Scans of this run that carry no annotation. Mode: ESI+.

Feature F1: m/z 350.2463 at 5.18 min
274.2130 100, 292.1906 84, 176.1079 51
274.1812 45, 163.1031 40, 318.2091 38
234.1844 34, 145.0507 33, 119.0908 33
123.0613 33, 136.0730 32, 191.0091 32
143.0846 30, 255.1237 29, 206.1037 28
303.1232 28, 255.1459 28, 118.0613 27

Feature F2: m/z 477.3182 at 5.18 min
412.2834 100, 470.2746 81, 337.2503 70
433.2663 61, 472.2573 51, 413.2906 45
185.1316 37, 415.2492 36, 319.2376 33
451.2605 33, 264.1611 33, 240.1136 32
475.2903 32, 431.0945 31, 250.1716 31
266.1597 31, 338.2526 31, 390.2282 30

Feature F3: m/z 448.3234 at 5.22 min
319.2361 100, 337.2498 72, 211.1468 43
213.1578 43, 412.2827 42, 227.1443 41
413.2892 36, 199.1462 36, 158.0775 31
209.1311 29, 203.1909 27, 121.1012 26
320.2460 23, 336.1854 22, 163.1132 21
308.1303 21, 247.0875 21, 155.0827 20

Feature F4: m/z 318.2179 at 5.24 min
194.0794 100, 181.0722 36, 137.0813 19
195.0845 16, 180.0673 16, 208.1004 15
242.1537 14, 222.1086 10, 167.0593 8
177.1079 8, 160.0596 8, 227.1488 8
123.0692 7, 134.0974 7, 150.0933 7
150.1163 7, 164.1028 7, 148.0691 7

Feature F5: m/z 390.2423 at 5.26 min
260.1998 100, 149.0210 36, 262.9174 26
289.0957 25, 118.8760 25, 113.9499 24
159.1192 24, 352.0875 24, 171.0680 23
240.1570 23, 296.3559 23, 388.2667 23
366.0873 23, 121.1020 22, 263.1628 22
117.0687 21, 146.1027 21, 227.0829 21

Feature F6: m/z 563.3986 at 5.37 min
314.1386 100, 560.3427 100, 199.0987 86
278.0300 86, 411.3831 83, 404.8412 81
252.1704 78, 194.1088 75, 373.1562 75
409.2181 73, 171.0608 71, 250.1736 69
561.2163 69, 361.8584 68, 418.2339 68
441.4186 68, 386.9811 66, 461.0096 66

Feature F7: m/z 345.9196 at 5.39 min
239.9461 100, 288.1936 98, 237.9442 93
253.9664 75, 238.9397 68, 332.8748 65
121.1045 61, 251.9641 60, 221.9776 57
330.8840 57, 154.9593 56, 323.0089 55
200.1013 54, 259.1428 54, 344.2522 54
132.0956 52, 181.0476 52, 274.1789 50

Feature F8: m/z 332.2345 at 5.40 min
208.0963 100, 136.0762 46, 260.1974 31
123.0659 28, 164.1025 21, 261.2017 20
138.0538 18, 189.0940 17, 195.0870 16
143.0776 15, 270.2781 15, 291.9046 15
277.9229 15, 228.0978 14, 125.0633 14
157.1020 14, 330.2386 14, 162.1007 13

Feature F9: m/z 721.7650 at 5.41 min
641.7745 100, 639.7812 72, 643.7759 71
642.7796 60, 640.7781 41, 530.3193 17
719.7374 17, 638.7573 16, 443.2884 14
644.7741 13, 557.4016 13, 399.2526 13
342.9563 12, 522.6970 12, 462.8261 12
199.1373 11, 447.4594 11, 133.0647 10

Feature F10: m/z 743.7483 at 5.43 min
665.7571 100, 663.7590 92, 661.7627 48
664.7571 36, 660.7377 20, 666.7601 19
662.7661 17, 433.0519 17, 456.8211 15
107.9626 14, 356.9181 14, 239.1218 14
371.1315 14, 245.1020 13, 423.2706 13
315.2781 13, 623.1716 13, 424.3156 13

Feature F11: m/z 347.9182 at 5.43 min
251.9617 100, 253.9605 74, 332.8803 39
144.0423 36, 237.9507 34, 218.0065 33
194.9688 32, 345.9041 32, 224.9573 28
294.1772 26, 145.0988 24, 265.9396 24
237.9045 23, 267.9344 23, 261.1808 22
226.0314 22, 238.9455 21, 120.0769 21

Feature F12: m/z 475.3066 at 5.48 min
250.1787 100, 185.0678 33, 194.0805 29
425.4356 29, 312.1442 29, 260.1943 28
394.2891 26, 251.1908 25, 363.9086 25
188.1401 24, 135.0767 24, 198.1107 23
225.0450 23, 444.2655 23, 473.2975 23
403.1678 22, 416.4030 22, 253.1441 22

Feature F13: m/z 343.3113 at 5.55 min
240.2302 100, 326.2200 16, 251.9657 13
241.2308 12, 269.2195 10, 145.1039 9
95.0846 9, 256.8888 9, 123.1169 9
183.1695 9, 240.0712 9, 276.9124 9
133.0650 9, 172.1079 9, 246.1818 9
165.0182 8, 125.0947 8, 162.1391 8

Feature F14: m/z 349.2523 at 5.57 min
253.9601 100, 224.9605 52, 237.9437 49
147.0765 46, 251.9649 46, 239.9456 44
332.8831 42, 285.9203 38, 247.9336 32
195.0969 31, 224.1474 31, 161.1394 30
112.0690 29, 185.0625 29, 164.0734 28
334.8694 28, 145.1040 28, 156.1059 28

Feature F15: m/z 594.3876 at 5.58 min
104.1070 100, 439.3961 36, 151.1058 32
521.9244 32, 139.0802 30, 504.8017 30
202.1175 29, 204.1315 29, 332.2382 29
455.8140 29, 480.9944 29, 482.3355 29
497.9251 29, 524.3645 29, 219.0778 28
337.1613 28, 185.1465 27, 477.7609 27

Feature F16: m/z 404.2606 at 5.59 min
260.2003 100, 145.0481 67, 131.0860 41
141.1461 41, 175.0431 40, 385.1766 36
235.1310 35, 156.1006 34, 161.1340 32
264.0059 32, 341.1302 32, 191.1073 32
179.1426 31, 305.0322 31, 127.0341 30
184.0103 30, 286.2059 30, 194.0914 30

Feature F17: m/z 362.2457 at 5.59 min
286.2152 100, 211.1259 57, 304.1930 56
335.0806 48, 286.1790 44, 330.1994 40
158.0513 39, 287.1754 38, 206.1094 33
344.1476 33, 111.0765 32, 137.0546 32
163.1107 32, 251.1274 32, 266.0473 32
306.1944 32, 99.9859 31, 305.1933 31

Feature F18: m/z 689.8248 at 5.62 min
319.8695 100, 321.8698 51, 320.8871 23
317.8706 22, 657.7535 21, 669.7880 17
482.2608 15, 437.1913 13, 92.0593 12
322.8757 12, 480.9458 12, 83.0229 11
671.7697 11, 217.1140 11, 669.3454 11
462.8047 10, 163.0575 10, 456.9104 10

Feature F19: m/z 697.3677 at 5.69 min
695.3245 100, 695.3797 20, 325.1653 18
333.1347 15, 548.9756 15, 482.1079 14
448.1420 13, 454.8453 12, 495.2812 12
586.1750 12, 693.4001 12, 158.9587 11
361.1460 11, 393.1794 11, 629.3583 11
560.1167 10, 437.2011 10, 524.9979 10

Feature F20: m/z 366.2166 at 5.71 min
338.2101 100, 134.0559 75, 117.0673 73
219.1129 69, 221.0469 68, 164.9190 65
219.0834 59, 327.2322 59, 153.0743 57
98.9696 55, 131.0018 55, 348.1827 55
175.9972 53, 246.8845 53, 181.0472 52
245.0958 52, 258.9885 52, 281.1580 52

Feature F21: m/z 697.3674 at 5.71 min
695.3169 100, 357.2063 19, 588.2826 17
288.2809 17, 145.1085 16, 288.9199 16
405.2205 16, 437.1790 16, 360.2499 15
482.2825 15, 527.1113 15, 555.3079 15
357.1701 15, 560.3568 15, 490.8040 14
115.0723 13, 275.1592 13, 321.8894 13

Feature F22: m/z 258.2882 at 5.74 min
149.0916 100, 200.9217 54, 156.0934 52
220.9287 49, 181.0259 48, 158.9186 46
160.1076 45, 105.0664 44, 119.0584 44
151.0226 44, 172.0797 43, 138.0830 42
138.9863 41, 178.9910 41, 225.1133 41
213.9438 40, 236.9478 40, 133.9733 39

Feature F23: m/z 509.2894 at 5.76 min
507.2589 100, 104.1084 91, 185.0462 83
306.9616 72, 201.1423 67, 216.0831 67
147.0764 63, 169.0980 61, 215.1858 61
370.8366 61, 145.1014 60, 109.0990 57
384.2169 57, 277.1738 56, 250.1857 55
266.1062 55, 424.8941 55, 448.2939 55

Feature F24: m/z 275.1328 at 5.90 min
273.1661 100, 100.0776 50, 234.9494 48
121.1065 46, 189.0011 46, 150.0775 44
207.0510 43, 152.9882 43, 187.0525 42
251.1121 41, 137.0688 40, 173.9280 40
232.1621 40, 149.0090 39, 191.9955 39
139.9971 38, 107.0691 38, 159.0215 38

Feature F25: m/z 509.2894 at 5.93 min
507.2640 100, 163.0982 91, 201.0943 83
282.1330 83, 295.1591 81, 330.2455 81
135.1137 80, 239.1188 80, 104.0589 77
333.2327 77, 104.1096 75, 299.1757 75
401.1640 73, 212.1077 72, 147.0836 70
119.0866 69, 157.1021 69, 264.0903 69

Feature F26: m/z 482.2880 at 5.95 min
418.2723 100, 436.2829 86, 120.0410 78
420.2767 67, 161.1265 60, 290.9329 53
311.1286 52, 340.9761 52, 244.0032 51
247.0596 51, 349.3590 51, 367.0514 51
372.4094 51, 393.9214 51, 480.3044 50
131.0815 49, 322.2287 46, 240.9226 45

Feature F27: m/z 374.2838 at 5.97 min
260.1976 100, 240.9223 42, 191.9841 39
288.1453 39, 102.9511 37, 207.0105 37
136.0707 35, 242.1101 35, 250.1096 35
177.1660 34, 181.0122 34, 246.0936 34
107.0833 32, 179.0094 32, 216.1031 32
218.1503 32, 359.2076 32, 372.3207 31

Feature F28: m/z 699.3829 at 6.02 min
437.1909 100, 285.2210 59, 519.4724 58
135.0538 57, 98.0256 50, 247.1071 50
358.1608 49, 435.2467 48, 543.7102 48
363.1958 46, 442.4852 46, 460.8596 46
578.8311 46, 433.1819 45, 695.3418 45
226.9455 43, 314.1524 43, 354.1305 43

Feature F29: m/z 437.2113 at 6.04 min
393.1722 100, 294.2117 93, 173.0722 89
158.1517 84, 300.2406 84, 310.1116 84
184.1214 82, 379.9335 82, 177.1240 80
356.1855 80, 115.0746 78, 135.0814 78
268.1687 78, 172.0902 76, 180.0525 76
331.3788 76, 177.0233 75, 402.1096 75

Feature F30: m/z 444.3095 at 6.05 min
380.2877 100, 236.1458 54, 265.0877 42
187.1451 40, 350.2006 40, 316.1661 39
306.9512 35, 173.1388 34, 320.8835 34
97.0681 33, 175.0375 33, 198.0044 33
200.1415 33, 126.0917 33, 179.1163 33
328.2197 33, 254.1142 31, 262.8983 31

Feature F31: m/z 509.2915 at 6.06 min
217.1918 100, 507.3400 85, 196.9554 76
399.1693 76, 374.4481 72, 147.0788 70
223.0460 70, 232.9846 69, 326.3004 69
233.0696 68, 107.0834 66, 309.2603 65
352.8425 65, 507.3086 65, 249.0660 64
104.1056 62, 173.0104 62, 310.2411 62

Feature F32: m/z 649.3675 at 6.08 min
437.1926 100, 438.1892 55, 386.1739 44
394.2337 43, 409.7849 42, 532.0628 40
387.3286 38, 494.2142 38, 365.2121 37
383.2099 37, 337.2633 36, 385.2084 36
511.2928 36, 202.9558 35, 439.1913 35
299.1930 34, 303.0994 34, 347.2010 34

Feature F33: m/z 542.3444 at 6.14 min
184.0709 100, 124.9996 29, 185.0754 26
359.2584 26, 289.1556 25, 123.0306 23
361.1347 21, 258.1039 20, 147.9806 19
229.0428 18, 243.1026 18, 369.2132 18
147.0257 18, 358.6690 18, 278.2119 17
424.4633 17, 147.1150 16, 264.1292 16

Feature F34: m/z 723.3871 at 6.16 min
323.1150 100, 293.0719 74, 367.1120 60
485.0834 60, 135.0024 59, 669.3292 53
331.3129 51, 362.2317 51, 242.1937 50
338.1663 50, 430.1321 50, 302.2125 49
319.1559 49, 358.2123 49, 546.7803 49
683.6794 48, 267.2140 46, 566.1993 46

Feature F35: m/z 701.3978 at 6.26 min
161.9972 100, 282.1202 98, 259.2421 96
699.3785 95, 414.0920 93, 281.1081 89
528.1045 87, 539.3656 85, 622.3932 85
321.0515 82, 305.2348 76, 381.1999 76
430.3070 75, 577.1898 75, 280.1312 73
437.2058 73, 658.1785 73, 439.2047 71

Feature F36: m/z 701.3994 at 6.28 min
237.1071 100, 175.1059 67, 287.2410 67
267.1689 61, 692.6298 61, 301.0999 58
425.1895 58, 506.9591 58, 292.1599 57
289.2482 55, 163.0677 54, 420.1767 54
427.1782 54, 365.2464 52, 381.1914 52
456.9362 52, 109.0990 51, 363.1952 51

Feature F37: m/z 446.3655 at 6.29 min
236.1479 100, 119.0888 25, 237.1461 22
441.1415 17, 163.0703 16, 363.2407 16
230.0953 15, 295.1512 15, 144.1001 15
361.2027 14, 193.0818 14, 141.1297 14
423.0989 14, 162.1139 13, 405.2126 13
221.1180 13, 184.0700 13, 294.0648 13

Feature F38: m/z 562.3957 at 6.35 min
104.1069 100, 132.1007 37, 215.1753 20
271.2512 18, 421.3282 17, 488.3867 17
131.8828 17, 494.4447 17, 455.1597 16
239.1805 15, 105.1093 15, 140.1338 15
267.0975 15, 269.2258 15, 511.2932 15
178.1085 14, 199.1095 14, 148.0533 14

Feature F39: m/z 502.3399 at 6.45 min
443.2494 100, 399.2171 48, 204.0532 40
236.0449 38, 269.2159 38, 253.1442 37
104.1056 35, 329.0821 34, 353.2316 34
218.0360 33, 403.1919 33, 440.2747 33
173.0602 32, 276.1607 32, 288.0749 32
177.1769 31, 470.3028 31, 235.1406 30

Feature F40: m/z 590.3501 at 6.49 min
531.2494 100, 104.1055 87, 532.2510 54
146.9817 37, 357.1631 33, 322.2042 23
128.0594 23, 552.5074 23, 107.0856 22
181.1010 22, 516.8442 21, 310.1364 21
275.0910 20, 144.1249 20, 213.1295 20
223.1370 20, 296.2844 20, 302.1614 20

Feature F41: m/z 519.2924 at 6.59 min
271.1288 100, 236.1469 64, 504.3641 23
272.1312 18, 285.1418 12, 184.0716 12
459.2493 10, 242.2802 10, 313.2701 9
517.2800 8, 98.9814 7, 259.1367 7
269.1273 7, 131.0723 7, 146.9829 7
257.1401 6, 272.0894 6, 435.8851 6

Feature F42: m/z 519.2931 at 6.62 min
236.1476 100, 271.1293 93, 504.3679 42
272.1362 23, 459.2429 16, 271.1639 15
273.1516 15, 242.2812 15, 505.3703 12
386.4635 11, 417.2992 11, 124.9989 10
271.0837 10, 162.1089 10, 405.2282 10
434.8102 9, 460.2249 9, 165.1637 9

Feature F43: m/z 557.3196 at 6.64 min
313.2738 100, 289.1517 60, 239.2364 59
242.2823 33, 311.1132 27, 94.0757 26
293.1010 26, 290.1500 25, 360.1791 25
132.1025 24, 357.1760 24, 292.9742 24
190.1745 23, 240.0899 23, 379.2789 23
275.0894 22, 235.1502 22, 127.1468 22

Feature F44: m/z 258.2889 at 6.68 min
136.9294 100, 118.9194 48, 154.9414 29
107.0528 17, 137.0318 16, 172.9558 16
168.0491 16, 128.9599 15, 212.9235 15
216.9972 15, 149.0918 14, 98.9619 14
139.1156 14, 171.1062 14, 252.9420 14
105.0695 14, 131.0181 14, 209.9570 13

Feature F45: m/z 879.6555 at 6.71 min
440.3108 100, 441.3174 52, 466.2823 35
422.2966 32, 482.3488 31, 389.2717 27
426.0441 18, 439.2838 17, 498.2999 15
299.3046 15, 464.2884 15, 608.6850 15
600.1852 14, 398.2836 14, 411.2413 14
437.2545 14, 442.3176 14, 516.2518 14

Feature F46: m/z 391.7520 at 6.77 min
149.0197 100, 333.1300 92, 104.1052 60
271.1465 57, 275.1499 55, 116.0590 49
320.0429 47, 201.1285 46, 306.2014 44
325.1515 44, 372.2566 43, 119.0856 42
92.0557 41, 188.0858 41, 162.0124 40
279.1673 40, 324.1043 40, 111.0768 39

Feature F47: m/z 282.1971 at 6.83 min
192.9576 100, 184.0694 80, 104.1052 79
240.0394 60, 258.0516 60, 229.0223 54
270.1654 54, 160.0324 50, 136.9370 49
196.1133 49, 199.1043 49, 180.9582 46
224.1389 45, 187.1482 45, 214.1714 45
131.0888 44, 240.9975 44, 130.0267 43

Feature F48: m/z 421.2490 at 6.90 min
419.1797 100, 221.0549 66, 146.9806 55
328.2736 54, 158.9310 51, 419.4180 50
95.0820 47, 137.0920 45, 282.9326 45
401.2556 45, 128.0593 43, 150.0628 42
321.1471 42, 279.1554 40, 289.2447 40
327.1170 40, 123.1123 39, 215.0659 39

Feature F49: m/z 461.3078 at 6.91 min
123.1160 100, 121.0987 99, 365.2487 90
347.2307 87, 159.1318 82, 383.2510 80
366.2474 69, 249.1085 63, 183.1153 62
251.0899 62, 331.2953 62, 368.1582 62
404.2355 62, 270.1048 61, 135.0790 58
201.1507 57, 335.2705 57, 459.2865 57

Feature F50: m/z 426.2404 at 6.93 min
143.0808 100, 327.1248 94, 328.1285 93
369.2423 65, 301.1106 55, 319.1169 55
424.3142 47, 123.0786 47, 393.3170 46
302.1121 45, 184.9676 44, 164.9233 43
105.0678 39, 131.0833 37, 309.2799 35
411.3202 35, 323.1048 34, 402.3250 33

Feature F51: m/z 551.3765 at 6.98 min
301.1401 100, 327.1257 42, 398.2991 36
319.1530 31, 303.1877 29, 156.0363 27
166.0936 27, 308.1475 27, 369.2324 27
232.1227 26, 343.2368 25, 206.1012 24
360.1784 24, 391.1653 24, 493.2415 24
516.2557 24, 127.1106 23, 272.1270 23

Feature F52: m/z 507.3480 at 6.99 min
271.1308 100, 259.1302 84, 313.2690 51
272.1312 40, 504.3499 38, 258.2715 34
504.8057 30, 228.1279 30, 505.3274 28
405.0883 27, 395.2461 26, 125.0010 25
235.0825 25, 307.1657 24, 325.2442 23
104.1065 23, 141.0470 22, 271.1919 22

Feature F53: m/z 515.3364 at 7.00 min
271.1285 100, 270.3104 24, 145.1133 7
287.3034 6, 177.0232 6, 290.2103 6
211.1435 6, 268.1261 6, 461.3288 6
129.0771 6, 197.1286 6, 271.3214 6
193.0974 6, 183.1099 5, 346.1819 5
484.2822 5, 46.9312 5, 166.0832 5

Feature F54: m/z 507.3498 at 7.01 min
271.1266 100, 273.1448 58, 104.1015 46
274.1474 46, 505.3368 45, 270.3146 36
259.1284 34, 130.1285 25, 191.0726 23
244.0748 23, 347.1491 23, 174.1064 23
185.1490 23, 105.1010 22, 173.1387 21
272.1326 21, 419.2672 21, 95.9886 20

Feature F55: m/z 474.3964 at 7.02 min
236.1471 100, 237.1541 43, 456.3661 42
238.1502 41, 176.1160 35, 273.1654 32
137.1340 30, 151.1302 29, 204.1086 28
134.1137 28, 283.1603 28, 345.1383 28
105.0724 27, 327.1278 27, 457.3889 27
200.1329 24, 283.2943 24, 389.3171 24

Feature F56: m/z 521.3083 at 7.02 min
273.1423 100, 270.3121 73, 271.3206 46
271.1278 37, 221.1298 24, 272.1337 22
271.3130 21, 459.2799 20, 294.1773 18
499.6982 18, 104.1076 17, 423.3158 17
140.1431 17, 168.0900 17, 331.1540 17
286.3129 17, 375.2573 15, 423.2584 15

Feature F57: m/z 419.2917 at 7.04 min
293.1394 100, 157.0022 35, 141.0704 33
159.0789 33, 155.0646 31, 160.0721 31
73.9389 30, 143.0846 30, 328.1615 30
245.1485 30, 295.1371 30, 222.1281 28
149.0525 28, 195.0965 28, 237.1650 28
274.1990 28, 186.9188 26, 303.1580 26

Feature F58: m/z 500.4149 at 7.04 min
236.1477 100, 237.1524 29, 249.1757 27
216.2759 23, 181.0979 22, 247.2059 22
482.3774 22, 286.3103 21, 331.2261 20
109.0947 19, 498.3887 19, 387.0775 18
128.0659 18, 285.1429 18, 322.2142 18
459.2104 18, 98.9853 18, 177.0892 17

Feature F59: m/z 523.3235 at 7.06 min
273.1444 100, 270.3110 15, 274.1481 14
271.3158 8, 271.1265 6, 275.1514 6

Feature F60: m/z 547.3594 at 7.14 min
273.1444 100, 301.1395 98, 297.1797 93
270.3147 62, 247.2004 28, 236.1478 23
277.1738 21, 298.1866 19, 271.3176 19
281.6987 15, 281.0344 14, 338.7346 13
462.2017 13, 177.1116 12, 165.0862 12
295.1239 12, 133.0831 11, 173.9937 11

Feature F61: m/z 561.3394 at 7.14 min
273.1432 100, 311.1582 83, 309.2021 57
270.3144 33, 301.1384 31, 312.1619 29
271.3207 28, 289.1570 25, 274.1481 23
220.9495 22, 311.2238 22, 149.0236 21
136.1081 20, 257.1310 18, 335.2561 17
252.1382 16, 286.3052 16, 559.2646 16

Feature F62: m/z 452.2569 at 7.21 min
327.1255 100, 395.1121 61, 143.0880 51
449.3057 44, 345.1384 42, 271.1301 42
109.1199 41, 346.1342 39, 321.1476 38
275.1774 38, 268.1591 37, 163.0781 36
432.2247 36, 146.9897 36, 278.0894 36
330.1231 35, 381.1647 35, 121.1000 34

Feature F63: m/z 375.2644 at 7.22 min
117.0701 100, 324.1398 95, 165.0231 87
283.0634 81, 249.1135 78, 105.0684 76
225.0691 76, 331.2050 76, 153.0350 75
157.0673 75, 178.9592 75, 97.0328 73
103.0503 73, 185.0462 73, 328.0791 73
233.1285 71, 364.8511 71, 130.9951 70

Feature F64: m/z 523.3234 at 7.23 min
273.1444 100, 274.1473 18, 184.0748 13
521.3441 11, 270.3069 7, 279.1756 4

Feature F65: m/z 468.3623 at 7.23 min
294.3144 100, 295.3206 81, 98.9856 48
230.0743 37, 407.2441 36, 178.0762 35
219.0689 33, 259.1553 33, 109.0990 31
351.1697 31, 361.1953 31, 155.0092 30
235.1834 30, 410.2527 30, 297.3232 29
357.1441 29, 128.9845 29, 176.1452 29

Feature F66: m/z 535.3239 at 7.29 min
273.1439 100, 285.1456 84, 274.1464 28
286.3104 25, 286.1494 21, 289.1238 17
258.1073 12, 533.3402 12, 447.2766 12
284.3227 11, 276.1310 10, 486.0845 10
165.1254 10, 424.1560 10, 145.0942 9
303.0961 9, 189.0313 9, 532.3671 9

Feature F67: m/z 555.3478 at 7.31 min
293.1685 100, 285.1465 45, 286.1496 35
294.1734 31, 307.1855 31, 273.1443 30
104.1158 27, 450.7119 26, 308.1589 24
286.3035 23, 276.1012 22, 194.1028 22
307.2198 22, 295.1821 21, 313.2038 21
116.0610 20, 275.1661 20, 119.0845 20

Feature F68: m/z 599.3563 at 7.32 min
349.1742 100, 350.1798 40, 273.1437 19
393.2526 12, 351.1756 11, 273.1816 8
317.1892 7, 349.4109 7, 350.9827 7
387.0736 7, 211.1404 7, 319.2184 7
413.2933 7, 250.0625 7, 257.9579 7
309.1445 7, 445.2202 7, 160.1225 7

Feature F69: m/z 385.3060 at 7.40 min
148.0053 100, 105.0717 84, 232.0901 84
282.3080 78, 133.0997 77, 165.1234 77
369.2159 77, 105.0382 75, 163.0721 73
281.0954 73, 342.3205 73, 241.0689 70
273.1417 70, 333.1905 70, 188.1136 69
260.9986 69, 264.1011 69, 110.9764 66

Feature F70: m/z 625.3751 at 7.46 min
349.1757 100, 299.1591 38, 350.1778 38
623.2527 11, 352.2029 9, 623.4175 8
351.1856 7, 622.4229 7, 545.2220 7
300.1616 6, 253.1667 6, 552.1990 6
194.1224 6, 421.2878 6, 347.1831 5
169.0439 5, 301.1876 5, 348.2817 5

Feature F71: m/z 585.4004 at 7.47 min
299.1598 100, 309.2026 79, 310.2047 44
300.1647 42, 307.1131 20, 219.1958 18
307.1608 18, 308.9844 17, 519.9396 17
311.7967 16, 117.0926 16, 185.0166 16
530.2197 15, 313.2147 15, 373.1519 15
254.1462 14, 309.2513 14, 184.0757 14

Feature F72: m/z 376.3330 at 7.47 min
119.0135 100, 291.1665 60, 264.1167 51
136.1129 49, 315.2045 46, 329.2016 45
188.1241 43, 167.1369 41, 104.9981 40
194.9108 40, 134.0979 38, 273.1626 38
317.1759 38, 163.1138 37, 277.1940 37
105.0686 35, 147.1128 35, 253.1889 35

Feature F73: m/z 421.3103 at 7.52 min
419.2751 100, 403.2762 50, 404.2810 47
309.1212 45, 180.8817 40, 134.8758 35
198.0944 34, 249.1765 33, 189.0672 33
296.1819 33, 333.1971 33, 361.1240 33
377.8614 33, 297.1658 32, 323.2164 31
385.2718 31, 288.2072 31, 203.1860 30

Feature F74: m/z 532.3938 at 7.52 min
124.0726 100, 473.2975 72, 291.1204 49
258.2750 41, 487.2576 41, 447.2796 39
474.2922 39, 104.1145 38, 257.1027 38
92.0596 37, 204.0424 36, 127.0301 34
396.1537 34, 343.2338 33, 204.0124 32
87.0257 32, 448.2947 31, 235.1349 29

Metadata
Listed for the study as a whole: Acropora, Porites
Mass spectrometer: maXis
Extract: 70% methanol
Transect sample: C
Method: maXis qTOF positive mode
Material: coral or algae tissue disc
Setting: Vostok island
Data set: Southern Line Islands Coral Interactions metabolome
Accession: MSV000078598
